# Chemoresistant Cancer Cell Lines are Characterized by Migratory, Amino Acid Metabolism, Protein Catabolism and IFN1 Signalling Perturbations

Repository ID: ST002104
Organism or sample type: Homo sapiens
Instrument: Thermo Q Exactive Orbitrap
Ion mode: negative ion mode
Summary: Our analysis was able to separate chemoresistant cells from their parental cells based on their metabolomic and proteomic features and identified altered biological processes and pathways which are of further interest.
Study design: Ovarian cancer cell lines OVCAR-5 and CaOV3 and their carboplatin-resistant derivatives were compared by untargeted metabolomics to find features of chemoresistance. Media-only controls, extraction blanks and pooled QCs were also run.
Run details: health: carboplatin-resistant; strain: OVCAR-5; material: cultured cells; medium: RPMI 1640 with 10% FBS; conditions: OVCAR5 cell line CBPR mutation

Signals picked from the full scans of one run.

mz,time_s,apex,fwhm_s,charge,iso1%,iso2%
293.7692,236,2.9e5,9,-,-,-
763.5587,237,7.7e5,25,-,-,-
559.5637,237,5.3e5,19,-,-,-
470.6312,238,1.5e6,24,-,-,-
556.3242,239,1.2e6,21,-,-,-
236.7587,239,4.9e5,16,-,-,-
542.3451,240,9.6e5,15,-,-,-
367.7295,240,8.9e5,21,-,-,-
295.7669,240,6.3e5,12,-,-,-
98.9336,241,1.6e6,8,-,-,-
740.4956,241,1.5e6,25,-,-,-
452.3314,241,1.1e6,24,-,-,-
567.4439,242,2.1e6,5,-,-,-
234.7612,242,1.5e6,5,-,-,-
118.8966,244,1.5e6,5,-,-,-
352.0033,246,2.7e6,13,-,-,-
354.0017,247,2.4e6,11,-,-,-
565.8450,247,2.1e6,11,-,-,-
299.0471,247,2.1e6,11,-,-,-
411.2921,247,2.0e6,10,-,-,-
92.0671,247,1.6e6,13,-,-,-
482.9064,248,2.3e6,8,-,-,-
429.3030,248,1.6e6,8,-,-,-
405.6584,249,2.7e6,21,-,-,-
265.0697,249,2.2e6,11,-,-,-
223.1308,249,2.1e6,13,-,-,-
567.4436,250,2.1e6,19,-,-,-
187.0066,253,2.0e6,10,-,-,-
281.2483,253,1.7e6,12,-,-,-
740.4941,253,1.5e6,17,-,-,-
492.5933,253,1.3e6,19,-,-,-
265.1469,253,1.1e6,13,-,-,-
418.3169,253,7.3e5,7,-,-,-
190.0501,254,8.6e5,5,-,-,-
365.2450,254,8.2e5,9,-,-,-
739.4953,255,1.5e6,26,-,-,-
819.5577,255,9.7e5,10,-,-,-
402.2924,255,5.8e5,5,-,-,-
330.2728,256,8.7e5,10,-,-,-
848.5940,256,7.4e5,23,-,-,-
159.1024,257,1.0e6,7,-,-,-
392.7231,257,4.0e5,5,-,-,-
490.5952,258,1.2e6,17,-,-,-
390.2852,258,6.7e5,12,-,-,-
695.5633,258,5.6e5,10,-,-,-
333.0705,258,5.6e5,10,-,-,-
582.3399,259,7.8e5,17,-,-,-
300.7581,259,5.3e5,5,-,-,-
232.7631,260,2.4e6,26,-,-,-
257.2050,260,8.7e5,10,-,-,-
390.7254,260,5.3e5,17,-,-,-
381.0118,260,4.1e5,13,-,-,-
654.4907,261,7.2e5,25,-,-,-
822.5766,262,5.4e5,8,-,-,-
199.7165,262,8.3e5,15,-,-,-
650.4945,262,6.2e5,22,-,-,-
778.5587,262,4.7e5,8,-,-,-
538.4146,262,4.5e5,11,-,-,-
201.1080,263,2.6e6,10,-,-,-
156.0664,263,1.8e6,9,-,-,-
118.8968,263,1.6e6,24,-,-,-
159.8864,263,1.2e6,14,-,-,-
793.5418,263,9.9e5,20,-,-,-
236.7587,263,8.5e5,17,-,-,-
202.5975,263,7.9e5,15,-,-,-
212.7997,263,7.2e5,6,-,-,-
205.8673,263,5.7e5,9,-,-,-
565.5585,265,1.5e6,16,-,-,-
365.7314,265,1.4e6,28,-,-,-
478.6240,265,9.9e5,31,-,-,-
201.0736,265,8.7e5,6,-,-,-
231.1233,265,7.1e5,6,-,-,-
354.0020,265,5.9e5,12,-,-,-
372.7331,265,5.3e5,20,-,-,-
216.7954,265,5.2e5,13,-,-,-
214.7973,266,9.3e5,17,-,-,-
171.1022,266,8.3e5,17,-,-,-
652.4936,266,7.7e5,15,-,-,-
847.5888,267,1.6e6,28,-,-,-
234.7614,267,1.5e6,24,-,-,-
230.7661,267,1.4e6,24,-,-,-
567.5564,267,6.9e5,23,-,-,-
559.5643,267,6.1e5,24,-,-,-
212.8615,267,5.9e5,9,-,-,-
821.5725,268,1.3e6,26,-,-,-
763.5588,268,6.8e5,22,-,-,-
299.7962,268,6.0e5,9,-,-,-
105.9390,269,3.7e5,9,-,-,-
515.3269,270,2.2e6,29,1,16,-
563.5596,271,2.1e6,27,-,-,-
470.6312,271,2.0e6,33,-,-,-
452.3312,271,1.3e6,19,-,-,-
176.8678,271,5.1e5,20,-,-,-
806.5905,272,7.1e5,23,-,-,-
178.0870,272,6.8e5,11,-,-,-
568.4457,272,4.3e5,10,-,-,-
454.6638,272,3.8e5,8,-,-,-
279.0801,272,2.0e6,8,-,-,-
561.5617,272,1.5e6,28,-,-,-
283.2804,272,4.1e5,12,-,-,-
317.8841,273,6.2e5,7,-,-,-
189.1129,274,6.3e5,5,-,-,-
315.8864,274,5.3e5,6,-,-,-
386.2983,274,3.7e5,5,-,-,-
370.7824,275,2.7e6,5,-,-,-
283.8484,275,2.5e6,5,-,-,-
374.7787,275,1.4e6,4,-,-,-
174.0591,275,1.4e6,6,-,-,-
461.7134,275,1.2e6,5,-,-,-
459.7146,275,9.7e5,4,-,-,-
323.1066,275,9.5e5,5,-,-,-
463.7110,275,9.4e5,4,-,-,-
299.8160,275,8.2e5,4,-,-,-
182.0455,275,7.5e5,9,-,-,-
464.3009,275,7.4e5,6,-,-,-
285.8470,275,6.7e5,4,-,-,-
231.5889,275,6.7e5,5,-,-,-
174.0226,275,6.3e5,5,-,-,-
154.0873,275,4.1e5,5,-,-,-
236.0925,276,2.5e6,4,-,-,-
513.1534,276,1.5e6,4,-,-,-
171.0660,276,1.2e6,5,-,-,-
174.9855,276,1.1e6,6,-,-,-
275.1031,276,9.9e5,3,-,-,-
203.8682,276,9.0e5,10,-,-,-
206.0817,276,8.4e5,5,-,-,-
233.1023,276,7.5e5,4,-,-,-
372.1559,276,6.2e5,5,-,-,-
145.0868,276,5.9e5,5,-,-,-
294.7993,276,5.7e5,25,-,-,-
157.0868,276,5.2e5,5,-,-,-
143.0710,276,4.4e5,5,-,-,-
185.0817,276,4.4e5,4,-,-,-
227.1284,276,3.8e5,4,-,-,-
303.7649,277,2.3e6,31,-,-,-
376.1326,277,2.2e6,4,-,-,-
241.1190,277,2.1e6,4,-,-,-
305.7632,277,1.6e6,16,-,-,-
516.0294,277,1.6e6,8,1,33,-
127.8969,277,1.4e6,47,-,-,-
577.9533,277,1.4e6,11,-,-,-
579.9507,277,1.2e6,11,1,31,-
158.0820,277,1.0e6,4,-,-,-
392.6973,277,1.0e6,6,-,-,-
257.5126,277,1.0e6,5,-,-,-
211.0578,277,8.6e5,5,-,-,-
205.8668,277,8.5e5,10,-,-,-
267.4777,277,5.9e5,6,-,-,-
307.7607,277,5.0e5,5,-,-,-
266.4785,277,4.8e5,12,-,-,-
288.4734,277,4.7e5,10,-,-,-
157.0503,277,4.6e5,10,-,-,-
390.6990,277,4.2e5,7,-,-,-
220.0643,277,4.0e5,6,-,-,-
292.8011,277,3.7e5,5,-,-,-
465.6622,277,3.6e5,5,-,-,-
583.5245,277,3.2e5,4,-,-,-
199.0608,277,3.2e5,5,-,-,-
289.4720,277,2.8e5,10,-,-,-
481.6288,277,2.8e5,6,-,-,-
287.1612,277,2.7e5,5,-,-,-
473.6317,277,2.5e5,24,-,-,-
131.0711,277,2.3e5,17,-,-,-
254.6976,278,8.4e5,5,-,-,-
578.9474,278,7.9e5,11,-,-,-
288.1561,278,6.8e5,9,-,-,-
456.6624,278,2.8e5,6,-,-,-
155.0346,278,2.4e5,5,-,-,-
576.9459,279,6.0e5,10,-,-,-
143.0347,279,3.6e5,38,-,-,-
172.9910,281,1.9e6,56,-,-,-
169.0979,281,5.0e5,51,-,-,-
328.1519,281,2.6e5,13,-,-,-
515.0242,282,4.4e5,12,-,-,-
176.0712,282,2.3e5,44,-,-,-
173.0452,284,3.1e5,16,-,-,-
188.0924,284,2.6e5,13,-,-,-
167.0575,285,2.9e5,81,-,-,-
229.7908,285,2.4e5,13,-,-,-
138.8599,286,2.8e5,23,-,-,-
479.1956,287,9.4e5,17,1,30,-
190.0541,288,9.1e5,15,-,-,-
139.0068,290,3.7e5,18,-,-,-
185.1054,292,2.4e6,24,-,-,-
161.8843,292,1.0e6,105,-,-,-
98.9335,292,1.9e6,16,-,-,-
433.1395,293,1.8e6,21,-,-,-
210.8630,293,4.1e5,27,-,-,-
234.7611,295,2.1e6,41,-,-,-
230.7659,295,1.7e6,36,-,-,-
435.1380,295,8.7e5,19,-,-,-
236.7586,295,7.4e5,35,-,-,-
351.1014,295,5.6e5,12,-,-,-
675.3883,295,4.3e5,20,1,45,-
263.0708,295,2.9e5,31,-,-,-
218.7927,296,3.6e5,55,-,-,-
185.6071,297,5.1e5,30,-,-,-
434.1430,298,5.2e5,15,-,-,-
373.2241,298,3.7e5,20,-,-,-
613.3879,299,8.6e5,22,-,-,-
465.1805,299,4.9e5,9,-,-,-
205.7999,299,4.3e5,13,-,-,-
294.7299,299,3.4e5,13,-,-,-
299.0472,299,3.0e5,25,-,-,-
469.1164,299,2.8e5,13,-,-,-
296.7278,299,2.8e5,5,-,-,-
203.8019,299,2.7e5,31,-,-,-
205.8577,299,2.6e5,6,-,-,-
118.8970,300,1.6e6,122,-,-,-
205.8162,300,4.1e5,82,-,-,-
203.8186,300,3.2e5,21,-,-,-
292.8008,300,2.9e5,6,-,-,-
218.5629,300,2.4e5,16,-,-,-
122.8980,301,7.5e5,90,-,-,-
206.8362,303,9.4e5,90,-,-,-
205.8519,303,6.1e5,99,-,-,-
289.9649,303,2.3e5,16,-,-,-
212.7998,304,1.5e6,124,-,-,-
614.3916,304,3.5e5,21,-,-,-
257.7846,304,2.9e5,22,-,-,-
163.8817,304,2.4e5,26,-,-,-
438.1336,305,2.8e5,15,-,-,-
218.8583,306,2.4e5,60,-,-,-
394.6601,307,4.0e5,16,-,-,-
259.7823,307,3.0e5,26,-,-,-
159.8865,308,1.5e6,110,-,-,-
300.7582,308,1.1e6,93,-,-,-
305.7279,309,4.8e5,74,-,-,-
301.7321,309,3.6e5,67,-,-,-
119.9072,309,2.3e5,67,-,-,-
98.9335,311,2.4e6,9,-,-,-
280.7949,312,4.7e5,70,-,-,-
117.9103,312,2.4e5,36,-,-,-
214.7975,313,2.0e6,123,-,-,-
89.0242,313,1.9e6,95,-,-,-
216.7950,313,1.3e6,117,-,-,-
323.6936,313,3.3e5,37,-,-,-
303.7301,313,7.2e5,78,-,-,-
321.6960,313,3.0e5,36,-,-,-
285.8465,314,3.7e5,55,-,-,-
178.0869,314,2.3e5,12,-,-,-
283.8482,316,1.5e6,62,-,-,-
281.8502,317,1.6e6,58,-,-,-
205.8116,318,5.9e5,82,-,-,-
96.9695,318,5.9e5,85,-,-,-
203.8140,318,4.5e5,82,-,-,-
294.7297,318,4.2e5,61,-,-,-
292.7328,318,2.7e5,27,-,-,-
307.7256,318,2.6e5,45,-,-,-
625.3264,319,2.7e5,57,-,-,-
463.7116,321,2.7e5,58,-,-,-
196.8316,323,6.0e5,110,-,-,-
295.7681,324,1.3e6,103,-,-,-
130.0870,324,1.1e6,99,-,-,-
205.8479,324,3.9e5,7,-,-,-
459.7148,324,2.9e5,43,-,-,-
392.6627,325,3.2e5,51,-,-,-
168.0498,325,2.9e5,13,-,-,-
202.1082,325,2.8e5,11,-,-,-
374.7789,327,6.8e5,57,-,-,-
100.9853,328,6.7e5,129,-,-,-
461.7135,329,4.3e5,44,-,-,-
297.7658,330,9.5e5,88,-,-,-
101.0605,330,4.2e5,28,-,-,-
198.8293,331,2.5e5,20,-,-,-
202.8995,331,2.3e5,59,-,-,-
294.7992,333,4.9e5,18,-,-,-
217.1442,333,2.7e5,14,-,-,-
170.9966,333,2.8e5,16,-,-,-
186.8714,334,2.4e5,37,-,-,-
292.7329,335,2.5e5,10,-,-,-
205.7978,337,2.5e5,6,-,-,-
203.8023,337,2.4e5,32,-,-,-
228.1263,338,1.4e6,57,-,-,-
352.1047,338,2.6e5,46,-,-,-
248.8192,338,2.5e5,55,-,-,-
205.8059,338,2.3e5,9,-,-,-
192.0663,339,2.0e6,20,-,-,-
384.6999,339,8.1e5,83,-,-,-
116.0714,339,3.4e5,57,-,-,-
250.8167,339,3.4e5,20,-,-,-
203.8187,339,3.2e5,46,-,-,-
389.6908,340,1.5e6,114,-,-,-
295.8654,340,5.8e5,33,-,-,-
296.7278,340,2.9e5,55,-,-,-
144.9752,341,4.5e5,97,-,-,-
488.5975,341,2.3e5,33,-,-,-
98.9335,342,2.2e6,9,-,-,-
351.1015,342,1.0e6,39,-,-,-
193.0696,342,3.7e5,13,-,-,-
229.1330,343,3.7e5,33,-,-,-
230.8529,343,3.6e5,54,-,-,-
386.7967,343,3.1e5,32,-,-,-
413.0231,343,2.8e5,41,-,-,-
289.9649,344,2.3e5,23,-,-,-
308.1149,345,5.4e5,45,-,-,-
98.9335,346,2.3e6,10,-,-,-
178.0506,346,7.5e5,58,-,-,-
205.7999,346,2.7e5,23,-,-,-
297.8636,348,5.9e5,29,-,-,-
216.8598,349,2.7e5,67,-,-,-
188.9860,350,2.9e5,23,-,-,-
384.7985,350,2.7e5,37,-,-,-
136.9279,353,3.2e5,102,-,-,-
363.7328,354,8.1e5,126,-,-,-
477.6272,354,2.6e5,40,-,-,-
194.8338,356,6.2e5,100,-,-,-
299.7630,356,2.8e5,75,-,-,-
307.7256,356,2.5e5,16,-,-,-
180.8640,356,2.5e5,109,-,-,-
98.9335,361,2.3e6,11,-,-,-
91.9390,361,2.6e5,26,-,-,-
256.7997,362,2.6e5,50,-,-,-
367.7292,363,9.5e5,114,-,-,-
290.0126,363,3.0e5,18,-,-,-
98.9488,365,3.7e5,27,-,-,-
232.8510,365,3.4e5,28,-,-,-
98.9335,366,2.4e6,27,-,-,-
383.7383,368,2.4e5,5,-,-,-
89.0242,369,1.3e6,19,-,-,-
201.1685,370,2.4e5,16,-,-,-
365.7310,371,1.4e6,124,-,-,-
141.9204,371,8.7e5,103,-,-,-
108.9960,371,3.1e5,59,-,-,-
91.9389,372,2.9e5,12,-,-,-
143.9186,373,4.3e5,97,-,-,-
258.8067,374,2.5e5,26,-,-,-
187.8843,376,3.9e5,59,-,-,-
169.8731,378,1.9e6,77,-,-,-
478.6235,378,1.3e6,138,1,10,-
183.8886,380,1.8e6,63,-,-,-
292.8131,380,1.7e6,73,-,-,-
178.8657,380,9.4e5,108,-,-,-
395.7591,380,5.0e5,50,-,-,-
188.9035,380,2.9e5,15,-,-,-
205.8117,380,2.7e5,8,-,-,-
263.0707,380,2.3e5,36,-,-,-
470.6315,381,2.7e6,112,-,-,-
186.9054,381,5.8e5,72,-,-,-
466.6813,381,2.7e5,24,-,-,-
201.1181,382,3.1e5,11,-,-,-
205.7995,382,2.8e5,6,-,-,-
203.8022,382,2.4e5,11,-,-,-
119.9513,383,1.6e6,71,-,-,-
203.8797,383,7.4e5,72,-,-,-
316.8111,383,2.8e5,41,-,-,-
393.7623,384,7.7e5,47,-,-,-
171.8712,385,1.7e6,73,-,-,-
306.8280,385,1.3e6,50,-,-,-
155.8763,385,9.2e5,60,-,-,-
121.9495,385,8.6e5,71,-,-,-
391.7645,385,4.9e5,36,-,-,-
376.0135,385,2.6e5,32,-,-,-
302.8316,386,2.0e6,60,-,-,-
379.7467,386,1.6e6,64,-,-,-
458.6605,386,2.5e5,50,-,-,-
482.6946,387,3.7e5,15,-,-,-
304.7937,387,3.0e5,46,-,-,-
308.8266,387,2.6e5,25,-,-,-
381.7448,388,9.9e5,63,-,-,-
128.9172,389,3.4e5,38,-,-,-
177.0918,389,2.4e5,42,-,-,-
153.8782,390,9.4e5,60,-,-,-
470.6766,391,5.4e5,60,-,-,-
217.8954,392,1.1e6,55,-,-,-
468.6794,392,6.1e5,56,-,-,-
201.1686,392,2.3e5,9,-,-,-
185.8864,393,1.7e6,57,-,-,-
176.8675,393,9.5e5,116,-,-,-
98.9335,394,2.1e6,15,-,-,-
91.9390,394,4.7e5,47,-,-,-
260.8037,394,3.4e5,37,-,-,-
403.7046,394,2.4e5,62,-,-,-
191.8349,395,7.7e5,67,-,-,-
569.5542,396,2.4e5,67,-,-,-
559.5643,397,7.8e5,70,-,-,-
484.6922,397,2.4e5,48,-,-,-
561.5618,398,1.9e6,80,-,-,-
280.7674,398,3.1e5,45,-,-,-
492.6373,398,3.1e5,32,-,-,-
563.5599,399,2.3e6,89,-,-,-
377.7487,403,8.5e5,62,-,-,-
573.5808,403,2.5e5,32,-,-,-
664.5099,403,2.3e5,34,-,-,-
208.8838,404,2.5e6,68,-,-,-
652.4919,404,1.0e6,51,-,-,-
567.5564,404,7.3e5,84,-,-,-
484.6478,404,6.2e5,37,-,-,-
173.8694,404,4.3e5,71,-,-,-
473.6314,404,4.1e5,13,-,-,-
302.7956,404,2.6e5,25,-,-,-
398.7150,404,2.5e5,9,-,-,-
312.7759,405,1.1e6,54,-,-,-
401.7059,405,1.0e6,50,-,-,-
89.9407,405,8.1e5,70,-,-,-
581.5712,405,2.8e5,35,-,-,-
241.2169,405,4.0e5,34,-,-,-
187.8391,406,1.7e6,73,-,-,-
488.6433,406,1.4e6,47,-,-,-
313.8114,406,7.5e5,37,-,-,-
